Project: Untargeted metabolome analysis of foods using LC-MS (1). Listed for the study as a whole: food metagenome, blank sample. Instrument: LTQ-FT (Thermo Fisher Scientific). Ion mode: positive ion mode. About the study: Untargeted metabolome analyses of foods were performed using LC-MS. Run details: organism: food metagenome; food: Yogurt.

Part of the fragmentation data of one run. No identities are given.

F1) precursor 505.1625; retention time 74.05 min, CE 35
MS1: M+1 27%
8–33 %: m/z 229.154; 319.772; 372.233; 377.147; 385.346; 407.050; 412.477; 428.016; 437.103; 446.863; 462.288; 463.974; 470.137; 487.709
> 33 %: m/z 253.256; 390.182; 445.141; 486.737

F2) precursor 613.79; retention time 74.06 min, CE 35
8–33 %: m/z 199.106; 267.301; 285.033; 291.003; 319.235; 439.157; 500.201; 539.056; 549.370; 573.058
> 33 %: m/z 370.111; 402.142; 427.266; 555.371; 567.287; 578.369; 595.319; 596.218

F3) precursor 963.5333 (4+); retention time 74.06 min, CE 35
≤ 8 %: m/z 1913.775; 1947.477; 1953.847; 1970.663; 1980.528; 1995.842
> 33 %: m/z 1993.872

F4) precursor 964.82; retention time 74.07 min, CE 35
8–33 %: m/z 545.770; 610.308; 682.673; 773.033; 798.395; 804.183; 903.901; 920.340; 956.090
> 33 %: m/z 838.209; 857.592; 871.346; 891.899; 900.906; 935.326; 937.825; 943.388; 952.525

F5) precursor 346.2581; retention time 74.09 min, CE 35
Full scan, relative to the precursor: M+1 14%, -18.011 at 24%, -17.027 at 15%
8–33 %: m/z 126.877; 141.009; 145.119; 150.923; 188.996; 192.895; 213.182; 235.215; 237.069; 241.167; 264.978; 279.183; 297.076; 329.323
> 33 %: m/z 253.083; 275.270; 311.081; 328.388

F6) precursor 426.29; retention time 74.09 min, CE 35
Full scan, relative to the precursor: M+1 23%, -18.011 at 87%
≤ 8 %: m/z 263.210; 281.143; 368.368; 386.152; 403.058; 416.800
8–33 %: m/z 160.134; 165.151; 310.287; 326.004; 357.202; 381.958; 385.183; 390.941; 395.144; 400.823; 409.429
> 33 %: m/z 408.260

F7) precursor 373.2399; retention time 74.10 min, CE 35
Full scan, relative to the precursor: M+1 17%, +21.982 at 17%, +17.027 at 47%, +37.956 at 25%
≤ 8 %: m/z 116.915; 242.307; 263.238; 268.942; 297.225; 314.255; 337.340; 356.256
8–33 %: m/z 251.248; 279.092; 281.235; 311.312; 364.039
> 33 %: m/z 355.275

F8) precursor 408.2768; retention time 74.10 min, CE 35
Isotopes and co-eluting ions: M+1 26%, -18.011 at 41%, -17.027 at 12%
8–33 %: m/z 232.979; 318.827; 373.357
> 33 %: m/z 323.252; 336.351; 359.170; 362.160; 390.272

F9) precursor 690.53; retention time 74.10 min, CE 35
> 33 %: m/z 280.002; 301.235; 348.260; 572.179; 644.616; 659.143; 671.871; 673.984

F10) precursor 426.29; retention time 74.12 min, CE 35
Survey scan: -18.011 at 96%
≤ 8 %: m/z 152.101; 171.043; 357.183; 411.220
8–33 %: m/z 208.136; 251.945; 257.054; 265.239; 279.178; 351.141; 368.764; 377.424; 380.695; 391.330; 395.239; 403.224; 409.334
> 33 %: m/z 408.303

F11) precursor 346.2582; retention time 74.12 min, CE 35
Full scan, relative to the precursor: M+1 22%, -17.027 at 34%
8–33 %: m/z 109.029; 141.010; 155.139; 179.053; 182.979; 193.201; 197.121; 199.026; 209.098; 253.262; 275.245; 282.992; 299.978; 310.346; 325.129
> 33 %: m/z 293.270; 328.239; 329.076

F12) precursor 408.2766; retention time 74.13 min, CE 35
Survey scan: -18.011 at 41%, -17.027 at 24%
> 33 %: m/z 241.102; 337.340; 338.026; 341.052

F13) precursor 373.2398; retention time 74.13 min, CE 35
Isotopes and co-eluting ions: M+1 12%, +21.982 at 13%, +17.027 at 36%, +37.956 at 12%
≤ 8 %: m/z 187.076; 264.874; 281.265; 283.241; 284.979; 332.165; 356.300
8–33 %: m/z 241.204; 258.811; 337.284
> 33 %: m/z 355.309

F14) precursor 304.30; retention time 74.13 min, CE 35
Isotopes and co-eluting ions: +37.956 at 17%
≤ 8 %: m/z 185.167; 260.328
8–33 %: m/z 101.121; 119.034; 164.033; 227.238
> 33 %: m/z 262.840; 286.121; 286.993

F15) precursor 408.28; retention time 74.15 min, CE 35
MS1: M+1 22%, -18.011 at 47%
≤ 8 %: m/z 295.208; 367.180
8–33 %: m/z 119.139; 265.189; 297.118; 318.294; 318.920; 325.304; 329.824; 341.330; 343.704; 362.340; 372.655; 373.380; 383.353; 391.466
> 33 %: m/z 355.014; 390.399

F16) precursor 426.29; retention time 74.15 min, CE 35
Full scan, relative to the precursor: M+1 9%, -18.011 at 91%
8–33 %: m/z 185.088; 228.883; 326.798; 328.057; 390.238; 395.146; 409.483
> 33 %: m/z 301.338; 411.038

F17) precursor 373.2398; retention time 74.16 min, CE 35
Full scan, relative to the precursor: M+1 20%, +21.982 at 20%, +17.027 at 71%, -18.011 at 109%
≤ 8 %: m/z 331.117; 357.153
8–33 %: m/z 135.013; 173.080; 239.022; 243.112; 255.088; 279.181; 284.912; 290.981; 309.006; 327.359; 334.190; 337.316; 339.319; 356.005
> 33 %: m/z 281.157; 355.253

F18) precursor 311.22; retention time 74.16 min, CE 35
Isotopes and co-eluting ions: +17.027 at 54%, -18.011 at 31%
≤ 8 %: m/z 227.114; 241.118; 265.249; 270.048; 275.131; 294.191
> 33 %: m/z 293.218

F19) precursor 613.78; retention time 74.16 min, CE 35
8–33 %: m/z 275.242; 455.182; 471.045; 508.198; 512.326; 555.229; 567.343; 590.545; 604.431
> 33 %: m/z 339.988; 401.210; 515.293; 530.939; 561.535; 572.141; 596.315

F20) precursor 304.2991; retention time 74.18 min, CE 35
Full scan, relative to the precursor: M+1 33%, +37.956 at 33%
≤ 8 %: m/z 149.129; 159.060; 177.208; 281.874
8–33 %: m/z 91.052; 133.115; 185.111; 218.862; 246.053; 251.200; 255.266; 281.111
> 33 %: m/z 262.880; 263.907; 276.294; 283.732; 286.080; 286.839

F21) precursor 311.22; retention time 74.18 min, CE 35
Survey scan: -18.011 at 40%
≤ 8 %: m/z 154.999; 214.929; 253.201; 270.215; 283.052
8–33 %: m/z 275.219
> 33 %: m/z 293.238

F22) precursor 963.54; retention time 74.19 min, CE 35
≤ 8 %: m/z 656.339; 898.661
8–33 %: m/z 732.774; 742.362; 793.128
> 33 %: m/z 905.689

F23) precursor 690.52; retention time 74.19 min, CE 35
8–33 %: m/z 446.887; 477.473; 511.531; 531.960; 592.382; 627.127
> 33 %: m/z 473.896; 602.098; 614.239; 643.994; 672.534; 673.533

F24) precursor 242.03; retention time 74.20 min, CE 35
8–33 %: m/z 84.973; 165.897; 169.054; 193.015; 225.231
> 33 %: m/z 224.160

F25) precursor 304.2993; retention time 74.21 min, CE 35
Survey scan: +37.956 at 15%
≤ 8 %: m/z 268.858
> 33 %: m/z 212.254

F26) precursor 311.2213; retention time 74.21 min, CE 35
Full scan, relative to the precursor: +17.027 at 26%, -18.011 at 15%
≤ 8 %: m/z 227.132; 252.994; 265.052; 269.145; 269.812; 295.290
> 33 %: m/z 293.252

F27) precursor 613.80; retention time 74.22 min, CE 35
8–33 %: m/z 246.184; 349.365; 510.237; 564.492; 584.211; 596.707
> 33 %: m/z 368.285; 429.203; 577.540; 595.119

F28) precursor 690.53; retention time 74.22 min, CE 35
8–33 %: m/z 630.996; 637.690; 643.994; 672.418
> 33 %: m/z 333.971; 347.692; 420.246; 511.214; 638.915; 648.904; 663.366; 669.024; 673.673

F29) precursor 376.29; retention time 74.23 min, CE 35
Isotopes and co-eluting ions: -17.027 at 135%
≤ 8 %: m/z 178.829; 249.092
8–33 %: m/z 188.949; 208.943; 238.821; 245.156; 285.223; 316.096; 327.227; 343.860; 346.376
> 33 %: m/z 207.049; 339.858; 358.911

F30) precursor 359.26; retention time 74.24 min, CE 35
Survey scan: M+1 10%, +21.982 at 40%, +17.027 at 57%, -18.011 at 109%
≤ 8 %: m/z 177.210; 255.079; 296.279; 323.164; 324.347
8–33 %: m/z 265.273; 297.146; 310.071
> 33 %: m/z 341.343

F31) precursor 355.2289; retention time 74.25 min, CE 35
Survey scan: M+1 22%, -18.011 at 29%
≤ 8 %: m/z 162.963; 224.995; 295.230; 319.234; 332.273; 338.209
8–33 %: m/z 261.284
> 33 %: m/z 313.797; 337.280

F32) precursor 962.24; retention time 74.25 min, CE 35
8–33 %: m/z 463.502; 489.347; 636.623; 649.295; 775.677; 818.694
> 33 %: m/z 273.239; 291.845; 295.707; 385.291; 926.547

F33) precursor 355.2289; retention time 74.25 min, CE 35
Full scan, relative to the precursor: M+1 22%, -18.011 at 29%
8–33 %: m/z 321.192
> 33 %: m/z 339.259

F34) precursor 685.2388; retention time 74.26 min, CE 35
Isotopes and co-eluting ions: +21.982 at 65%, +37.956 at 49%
8–33 %: m/z 682.174
> 33 %: m/z 550.712; 565.185; 666.562

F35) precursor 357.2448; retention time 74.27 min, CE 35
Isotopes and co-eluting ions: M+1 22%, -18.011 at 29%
8–33 %: m/z 197.096; 226.106; 229.998; 255.220; 279.271; 310.154; 312.012; 313.283; 314.340; 318.225; 331.321; 342.213
> 33 %: m/z 245.145; 247.194; 251.227; 323.209; 328.230; 340.766

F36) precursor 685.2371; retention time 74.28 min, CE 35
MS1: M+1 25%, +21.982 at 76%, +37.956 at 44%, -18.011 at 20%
8–33 %: m/z 266.230; 348.943; 483.915; 649.351
> 33 %: m/z 469.260; 491.386; 609.297; 619.615; 635.982

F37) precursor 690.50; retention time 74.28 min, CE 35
8–33 %: m/z 435.064; 519.097; 672.018
> 33 %: m/z 415.501; 627.311

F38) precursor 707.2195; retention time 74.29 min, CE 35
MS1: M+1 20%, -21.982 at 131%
> 33 %: m/z 330.200; 365.063; 444.301; 566.594; 593.552; 627.456

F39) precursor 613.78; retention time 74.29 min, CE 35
8–33 %: m/z 253.292; 305.869; 308.949; 325.206; 342.303; 463.487; 480.860; 581.721
> 33 %: m/z 351.194; 413.396; 414.241; 429.200; 479.705; 508.343; 541.420; 553.914; 569.527; 595.115

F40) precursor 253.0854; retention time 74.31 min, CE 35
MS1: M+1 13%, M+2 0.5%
≤ 8 %: m/z 86.976; 123.129; 128.907; 152.107; 154.016; 167.088; 169.059; 179.132; 185.026; 194.013; 197.237; 225.961
8–33 %: m/z 217.275; 225.122; 235.188; 237.951
> 33 %: m/z 151.049

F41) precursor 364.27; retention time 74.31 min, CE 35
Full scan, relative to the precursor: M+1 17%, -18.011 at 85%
≤ 8 %: m/z 179.094; 197.180; 203.098; 236.948; 239.194; 315.265
8–33 %: m/z 120.902; 138.892; 151.132; 223.237; 241.165; 274.027; 277.253; 328.796; 333.345
> 33 %: m/z 305.172; 346.279; 347.286

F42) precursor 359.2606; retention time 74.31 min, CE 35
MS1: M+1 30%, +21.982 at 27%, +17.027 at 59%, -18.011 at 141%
≤ 8 %: m/z 136.990; 195.135; 217.104; 229.152; 232.953; 256.989; 269.286; 309.098; 323.341; 327.915; 344.380; 350.693
8–33 %: m/z 251.242
> 33 %: m/z 341.384

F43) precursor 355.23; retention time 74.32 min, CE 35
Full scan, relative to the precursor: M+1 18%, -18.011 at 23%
≤ 8 %: m/z 261.292; 297.126; 327.379
> 33 %: m/z 313.898; 337.347

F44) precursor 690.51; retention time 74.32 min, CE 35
8–33 %: m/z 499.252; 669.919
> 33 %: m/z 241.260; 493.272; 646.721; 654.362; 655.440; 664.790; 673.122; 681.717

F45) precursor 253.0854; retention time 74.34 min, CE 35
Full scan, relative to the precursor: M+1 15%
≤ 8 %: m/z 107.086; 151.877; 178.915; 207.919; 225.171; 239.129
8–33 %: m/z 129.084; 235.283; 238.071
> 33 %: m/z 151.075

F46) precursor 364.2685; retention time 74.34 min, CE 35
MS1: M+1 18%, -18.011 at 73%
≤ 8 %: m/z 109.048; 193.105; 211.138; 319.057; 348.217
8–33 %: m/z 148.925; 188.964; 199.063; 274.291; 295.275
> 33 %: m/z 203.112; 264.829; 305.275; 346.389; 347.317

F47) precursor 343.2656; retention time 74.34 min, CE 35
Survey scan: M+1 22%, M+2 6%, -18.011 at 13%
> 33 %: m/z 325.240

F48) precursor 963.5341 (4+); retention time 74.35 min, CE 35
≤ 8 %: m/z 1857.650; 1970.515
8–33 %: m/z 1885.560; 1910.041; 1912.691; 1913.945; 1928.342; 1932.859; 1936.614; 1944.954; 1947.818; 1956.322; 1960.250; 1978.550; 1984.103
> 33 %: m/z 1968.296; 1982.703; 1990.677

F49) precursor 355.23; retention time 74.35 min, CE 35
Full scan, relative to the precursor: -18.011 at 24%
≤ 8 %: m/z 338.108
8–33 %: m/z 313.790
> 33 %: m/z 337.246

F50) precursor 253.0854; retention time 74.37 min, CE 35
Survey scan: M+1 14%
≤ 8 %: m/z 128.968; 139.092; 155.061; 166.948; 179.089; 183.106; 184.880; 197.162; 207.258; 210.064; 211.008; 217.157; 239.235
8–33 %: m/z 151.960; 235.048; 238.211
> 33 %: m/z 150.943

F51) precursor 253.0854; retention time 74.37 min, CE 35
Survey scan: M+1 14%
≤ 8 %: m/z 104.988; 135.133
8–33 %: m/z 123.052; 128.940; 129.931; 153.102; 195.910; 198.024; 208.132; 210.064; 225.251; 226.110; 234.899; 236.103; 238.262; 239.143
> 33 %: m/z 151.123; 152.034

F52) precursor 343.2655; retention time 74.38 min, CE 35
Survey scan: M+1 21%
≤ 8 %: m/z 307.228
> 33 %: m/z 325.230

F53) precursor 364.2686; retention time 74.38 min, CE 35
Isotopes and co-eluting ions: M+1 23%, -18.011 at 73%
≤ 8 %: m/z 119.155; 164.949; 171.102; 183.145; 203.185; 238.958; 297.174
8–33 %: m/z 134.967; 149.141; 152.992; 178.870; 223.140; 264.198; 277.282; 328.894
> 33 %: m/z 305.104; 346.213; 347.197

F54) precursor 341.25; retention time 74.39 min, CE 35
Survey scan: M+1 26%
> 33 %: m/z 323.228

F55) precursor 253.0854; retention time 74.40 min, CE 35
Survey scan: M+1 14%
≤ 8 %: m/z 155.179; 186.216; 198.213
8–33 %: m/z 162.041; 169.974; 176.987; 178.058; 193.245; 197.031; 235.859; 237.234; 237.942; 239.156
> 33 %: m/z 151.030; 152.096

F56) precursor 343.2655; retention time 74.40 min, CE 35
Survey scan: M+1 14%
> 33 %: m/z 325.352

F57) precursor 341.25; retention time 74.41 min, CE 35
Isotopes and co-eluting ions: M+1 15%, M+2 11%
≤ 8 %: m/z 299.268
> 33 %: m/z 323.340

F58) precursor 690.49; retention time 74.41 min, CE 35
> 33 %: m/z 364.751; 366.073; 513.060; 607.474

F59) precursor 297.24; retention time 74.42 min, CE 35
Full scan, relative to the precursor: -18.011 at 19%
≤ 8 %: m/z 196.901; 199.170; 211.032; 239.134; 250.944; 255.107
8–33 %: m/z 261.150
> 33 %: m/z 279.282

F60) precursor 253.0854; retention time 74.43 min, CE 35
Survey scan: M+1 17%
≤ 8 %: m/z 128.944; 129.946; 154.090; 165.137; 179.062; 208.010; 211.108; 223.041; 226.216; 237.062
8–33 %: m/z 138.124; 195.832; 225.285; 235.168; 236.237; 238.275
> 33 %: m/z 151.029; 151.977
